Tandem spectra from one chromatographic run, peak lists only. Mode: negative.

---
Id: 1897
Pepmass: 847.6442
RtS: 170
peakList:
- [797.6533, 999]
- [795.6385, 382]
- [769.6089, 281]
- [795.6029, 120]
- [770.6266, 59]
- [798.6457, 59]
- [819.5971, 39]
- [819.6132, 39]

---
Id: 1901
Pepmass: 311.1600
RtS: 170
peakList:
- [42.9973, 999]
- [275.0779, 999]
- [42.0007, 500]
- [43.0010, 500]
- [130.0793, 500]
- [134.0450, 500]
- [178.1252, 500]
- [220.1259, 500]
- [223.0564, 500]
- [227.1335, 500]
- [235.1420, 500]
- [239.1255, 500]
- [250.0621, 500]
- [250.0754, 500]
- [250.0843, 500]
- [257.9221, 500]
- [311.1557, 500]

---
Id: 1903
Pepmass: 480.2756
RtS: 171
peakList:
- [255.2280, 999]
- [283.2691, 140]
- [345.0960, 140]
- [98.0221, 105]
- [344.0944, 105]
- [44.9992, 70]
- [196.0420, 70]
- [237.2150, 70]
- [254.2277, 70]
- [256.2346, 70]
- [352.0348, 70]
- [400.2173, 70]
- [69.0351, 35]
- [78.9629, 35]
- [82.0249, 35]
- [124.0388, 35]
- [134.0467, 35]
- [134.0580, 35]
- [140.0105, 35]
- [142.0630, 35]
- [152.9960, 35]
- [204.0588, 35]
- [214.0456, 35]
- [224.0648, 35]
- [227.1970, 35]
- [237.2259, 35]
- [253.2116, 35]
- [283.2383, 35]

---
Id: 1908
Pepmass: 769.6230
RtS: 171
peakList:
- [687.5433, 999]
- [769.6206, 612]
- [689.5528, 575]
- [688.5532, 124]
- [690.5531, 39]
- [739.5345, 39]
- [685.5515, 26]
- [688.5864, 26]
- [690.5753, 26]
- [739.5078, 26]
- [740.3640, 26]
- [740.5820, 26]

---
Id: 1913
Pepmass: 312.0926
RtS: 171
peakList:
- [148.0417, 999]
- [250.0844, 749]
- [94.9773, 500]
- [129.0398, 500]
- [276.0647, 500]
- [43.0001, 250]
- [72.9932, 250]
- [76.9703, 250]
- [146.0159, 250]
- [147.0279, 250]
- [189.0543, 250]
- [202.0506, 250]
- [232.0518, 250]
- [240.1066, 250]
- [250.0578, 250]
- [257.9245, 250]
- [276.0811, 250]

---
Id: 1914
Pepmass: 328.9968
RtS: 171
peakList:
- [42.9992, 999]
- [310.9849, 614]
- [154.9523, 491]
- [154.9418, 368]
- [163.0112, 368]
- [136.9286, 245]
- [276.0694, 245]
- [276.0834, 245]
- [41.9989, 123]
- [59.0106, 123]
- [61.9853, 123]
- [74.0232, 123]
- [87.0120, 123]
- [99.0627, 123]
- [123.9513, 123]
- [134.0484, 123]
- [147.0415, 123]
- [180.0640, 123]
- [224.9323, 123]
- [226.9642, 123]
- [247.1069, 123]
- [248.9569, 123]
- [250.0800, 123]
- [266.9772, 123]
- [283.1273, 123]
- [294.0788, 123]

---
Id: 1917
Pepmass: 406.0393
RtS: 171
peakList:
- [42.9973, 999]
- [134.0467, 999]
- [271.1004, 999]
- [369.9474, 999]
- [370.9535, 999]
- [147.0347, 500]
- [369.9664, 500]
- [387.8864, 500]
- [388.0303, 500]
- [388.8972, 500]

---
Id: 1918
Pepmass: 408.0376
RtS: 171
peakList:
- [134.0435, 999]
- [249.0766, 999]
- [120.9767, 500]
- [147.0450, 500]
- [204.0649, 500]
- [259.0789, 500]
- [371.9582, 500]

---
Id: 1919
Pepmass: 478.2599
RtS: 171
peakList:
- [253.2184, 999]
- [281.2484, 514]
- [344.0946, 448]
- [343.0918, 411]
- [44.9992, 128]
- [343.1152, 102]
- [196.0382, 77]
- [94.9252, 51]
- [134.0435, 51]
- [242.0417, 51]
- [254.2211, 51]
- [282.2579, 51]
- [283.2716, 51]
- [140.0089, 26]
- [219.0683, 26]
- [283.2527, 26]
- [478.2562, 26]

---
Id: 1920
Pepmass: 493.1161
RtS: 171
peakList:
- [253.2184, 999]
- [281.2484, 116]
- [282.2556, 116]
- [343.0918, 116]
- [419.0975, 116]
- [478.3361, 116]
- [72.9920, 58]
- [134.0435, 58]
- [140.0056, 58]
- [152.9874, 58]
- [163.0094, 58]
- [163.0363, 58]
- [181.0477, 58]
- [196.0342, 58]
- [224.0776, 58]
- [258.0847, 58]
- [283.0517, 58]
- [285.0742, 58]
- [318.8870, 58]
- [319.0626, 58]
- [344.0764, 58]
- [360.0979, 58]
- [401.1007, 58]
- [405.0784, 58]
- [419.3076, 58]
- [431.1057, 58]
- [449.1159, 58]
- [449.1338, 58]

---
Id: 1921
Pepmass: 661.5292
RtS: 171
peakList:
- [661.5320, 999]
- [493.3414, 155]
- [281.2532, 103]
- [253.2229, 52]
- [419.1062, 52]
- [659.4484, 52]

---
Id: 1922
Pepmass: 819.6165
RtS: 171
peakList:
- [661.5175, 999]
- [769.6366, 708]
- [819.6217, 201]
- [662.5371, 134]
- [770.5724, 134]
- [770.6387, 134]
- [253.2207, 67]
- [331.1062, 67]
- [659.4303, 67]
- [661.4200, 67]
- [730.3394, 67]
- [767.5758, 67]
- [770.6154, 67]

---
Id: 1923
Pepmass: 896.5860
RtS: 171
peakList:
- [896.5735, 999]
- [769.6210, 243]
- [860.5944, 141]
- [819.5694, 84]
- [661.5139, 56]
- [661.5356, 56]
- [770.6075, 56]
- [860.5449, 56]
- [92.9275, 28]
- [492.1966, 28]
- [767.5875, 28]
- [770.5646, 28]
- [819.4728, 28]
- [819.5010, 28]
- [819.5251, 28]
- [820.4908, 28]
- [820.5754, 28]
- [858.5799, 28]
- [861.5840, 28]
- [893.7526, 28]

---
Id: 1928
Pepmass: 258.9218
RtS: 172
peakList:
- [74.0220, 999]
- [214.9079, 999]
- [258.9184, 666]
- [42.9936, 333]
- [130.0874, 333]
- [145.0412, 333]
- [180.9381, 333]
- [198.9528, 333]
- [199.1689, 333]
- [240.8976, 333]

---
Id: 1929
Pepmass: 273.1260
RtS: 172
peakList:
- [74.0244, 999]
- [41.9989, 599]
- [89.0449, 400]
- [195.1460, 400]
- [91.0569, 200]
- [111.0550, 200]
- [198.9488, 200]
- [213.1852, 200]

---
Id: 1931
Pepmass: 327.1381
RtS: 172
peakList:
- [57.0359, 999]
- [74.0244, 500]
- [111.0550, 500]
- [123.0596, 500]
- [191.1253, 500]
- [281.1566, 500]
- [41.9980, 250]
- [57.0391, 250]
- [92.9275, 250]
- [100.0006, 250]
- [122.0997, 250]
- [134.0370, 250]
- [135.0458, 250]
- [178.1253, 250]
- [179.1112, 250]
- [293.1446, 250]
- [309.9871, 250]

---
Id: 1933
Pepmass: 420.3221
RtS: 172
peakList:
- [420.3268, 999]
- [78.9567, 159]
- [154.0581, 159]
- [110.0725, 106]
- [134.0484, 106]
- [286.0738, 106]
- [297.2560, 106]
- [341.2360, 106]
- [59.0128, 53]
- [78.9641, 53]
- [155.0625, 53]
- [204.0629, 53]
- [297.2269, 53]
- [376.3177, 53]

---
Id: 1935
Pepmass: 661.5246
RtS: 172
peakList:
- [281.2484, 999]
- [509.2853, 672]
- [661.5284, 440]
- [282.2485, 93]
- [152.9926, 69]
- [78.9567, 46]
- [227.0404, 46]
- [507.6979, 46]
- [510.2910, 46]
- [168.0458, 23]
- [172.1028, 23]
- [420.3094, 23]
- [435.2380, 23]
- [510.2625, 23]
- [510.3037, 23]
- [659.4339, 23]

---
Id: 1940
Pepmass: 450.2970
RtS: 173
peakList:
- [253.2141, 999]
- [450.2990, 999]
- [196.0362, 749]
- [418.2983, 749]
- [78.9617, 500]
- [210.0579, 500]
- [253.2453, 500]
- [254.2167, 500]
- [255.2394, 500]
- [316.0654, 500]
- [75.0094, 250]
- [94.9800, 250]
- [110.0740, 250]
- [135.0459, 250]
- [140.0073, 250]
- [154.0564, 250]
- [173.0424, 250]
- [181.0478, 250]
- [203.9526, 250]
- [210.0456, 250]
- [225.1453, 250]
- [253.2297, 250]
- [325.1098, 250]
- [332.0812, 250]
- [362.1006, 250]
- [396.9411, 250]
- [418.3328, 250]
- [419.3019, 250]

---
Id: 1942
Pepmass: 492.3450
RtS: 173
peakList:
- [492.3433, 999]
- [344.0895, 465]
- [134.0468, 124]
- [282.2627, 124]
- [283.2598, 124]
- [78.9592, 83]
- [196.0323, 83]
- [198.9528, 83]
- [224.0629, 83]
- [267.2345, 83]
- [326.0911, 83]
- [338.9868, 83]
- [345.0989, 83]
- [361.1173, 83]
- [418.2955, 83]
- [456.0421, 83]
- [479.1479, 83]
- [135.0475, 41]
- [152.9926, 41]
- [163.0005, 41]
- [181.0497, 41]
- [197.9690, 41]
- [254.2212, 41]
- [258.0848, 41]
- [281.2320, 41]
- [281.2603, 41]
- [295.2535, 41]
- [318.0420, 41]

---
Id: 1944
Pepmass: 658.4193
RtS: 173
peakList:
- [658.4133, 999]
- [327.2339, 257]
- [283.2338, 131]
- [283.2527, 131]
- [492.3433, 131]
- [78.9579, 44]
- [189.1607, 44]
- [196.0441, 44]
- [229.1861, 44]
- [277.1445, 44]
- [327.2542, 44]
- [374.1702, 44]
- [464.3071, 44]
- [493.3197, 44]
- [524.1310, 44]
- [524.2693, 44]
- [614.2723, 44]

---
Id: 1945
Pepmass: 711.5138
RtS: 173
peakList:
- [659.5135, 999]
- [661.5394, 613]
- [658.4061, 357]
- [711.5137, 203]
- [658.5035, 135]
- [660.5206, 135]
- [659.4702, 134]
- [283.2362, 68]
- [327.2339, 68]
- [524.2886, 68]
- [659.4016, 68]
- [662.4938, 68]
- [662.5264, 68]

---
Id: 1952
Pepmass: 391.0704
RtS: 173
peakList:
- [99.9247, 999]
- [372.9508, 999]
- [99.9163, 500]
- [163.0076, 500]
- [216.0838, 500]
- [218.0961, 500]
- [243.1887, 500]
- [303.0963, 500]

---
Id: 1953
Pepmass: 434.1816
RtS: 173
peakList:
- [318.8820, 999]
- [98.0152, 333]
- [147.0501, 333]
- [196.0402, 333]
- [237.2196, 333]
- [244.0374, 333]
- [361.8867, 333]
- [397.9411, 333]

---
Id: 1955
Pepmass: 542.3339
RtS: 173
peakList:
- [492.3371, 999]
- [279.2209, 151]
- [490.3344, 151]
- [507.2738, 151]
- [134.0419, 75]
- [135.0491, 75]
- [272.0823, 75]
- [281.2462, 75]
- [282.2462, 75]
- [407.1230, 75]
- [493.3290, 75]
- [152.9926, 38]
- [267.2299, 38]
- [283.2622, 38]
- [309.2726, 38]
- [317.2031, 38]
- [346.6590, 38]
- [383.1302, 38]
- [398.0757, 38]
- [490.3468, 38]
- [493.3758, 38]
- [508.3061, 38]

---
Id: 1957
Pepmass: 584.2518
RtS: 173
peakList:
- [327.2365, 999]
- [492.3308, 999]
- [534.3392, 999]
- [584.2457, 999]
- [140.0106, 500]
- [292.0871, 500]
- [329.2399, 500]
- [492.3620, 500]
- [492.3776, 500]
- [524.2693, 500]
- [534.3100, 500]

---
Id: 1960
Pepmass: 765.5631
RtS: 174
peakList:
- [715.5750, 999]
- [685.5226, 780]
- [713.5541, 698]
- [686.5347, 125]
- [714.5642, 125]
- [716.5789, 125]
- [759.4652, 125]
- [61.9908, 84]
- [688.5317, 84]
- [691.5658, 84]
- [701.5229, 84]
- [701.5564, 84]
- [701.5787, 84]
- [714.5041, 84]
- [716.5638, 84]
- [760.4956, 84]
- [168.0404, 42]
- [303.2236, 42]
- [450.3080, 42]
- [672.4697, 42]
- [673.4612, 42]
- [691.5362, 42]
- [706.4890, 42]
- [715.7479, 42]
- [716.5939, 42]
- [721.4016, 42]
- [751.5168, 42]
- [759.4885, 42]

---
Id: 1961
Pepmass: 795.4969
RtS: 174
peakList:
- [92.9262, 999]
- [713.5692, 298]
- [715.5674, 281]
- [94.9225, 139]
- [685.5263, 72]
- [745.4890, 72]
- [745.5427, 72]
- [745.5696, 72]
- [713.5241, 71]
- [713.5917, 71]
- [685.5043, 48]
- [689.5349, 48]
- [714.5229, 48]
- [716.5939, 48]
- [743.5912, 48]
- [744.5647, 48]
- [745.5159, 48]
- [745.6080, 48]
- [765.5530, 48]
- [766.5526, 48]
- [766.5759, 48]
- [94.9746, 24]
- [281.2462, 24]
- [687.5144, 24]
- [688.5538, 24]
- [690.5278, 24]
- [714.5454, 24]
- [714.5905, 24]

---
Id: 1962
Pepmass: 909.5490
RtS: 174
peakList:
- [909.5539, 999]
- [795.6353, 567]
- [745.5236, 145]
- [745.5504, 145]
- [92.9316, 96]
- [713.5504, 96]
- [715.5486, 96]
- [715.5637, 96]
- [716.5789, 96]
- [765.5764, 96]
- [795.4291, 96]
- [796.6145, 96]
- [685.5116, 48]
- [715.5223, 48]
- [745.4890, 48]
- [749.4921, 48]
- [759.4575, 48]
- [795.3499, 48]
- [795.4807, 48]
- [795.5322, 48]
- [795.6987, 48]
- [796.5114, 48]
- [857.4071, 48]

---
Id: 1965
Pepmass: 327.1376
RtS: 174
peakList:
- [57.0359, 999]
- [74.0257, 999]
- [111.0536, 999]
- [87.9702, 666]
- [191.1195, 666]
- [281.1425, 666]
- [42.0016, 333]
- [59.0117, 333]
- [59.0171, 333]
- [123.0518, 333]
- [134.0419, 333]
- [145.0565, 333]
- [293.1375, 333]
- [293.1591, 333]

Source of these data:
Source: Homo sapiens
MS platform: ABI Sciex 6600 TripleTOF
Genotype: wild type
Strain: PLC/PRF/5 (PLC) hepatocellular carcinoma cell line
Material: Cultured cells
This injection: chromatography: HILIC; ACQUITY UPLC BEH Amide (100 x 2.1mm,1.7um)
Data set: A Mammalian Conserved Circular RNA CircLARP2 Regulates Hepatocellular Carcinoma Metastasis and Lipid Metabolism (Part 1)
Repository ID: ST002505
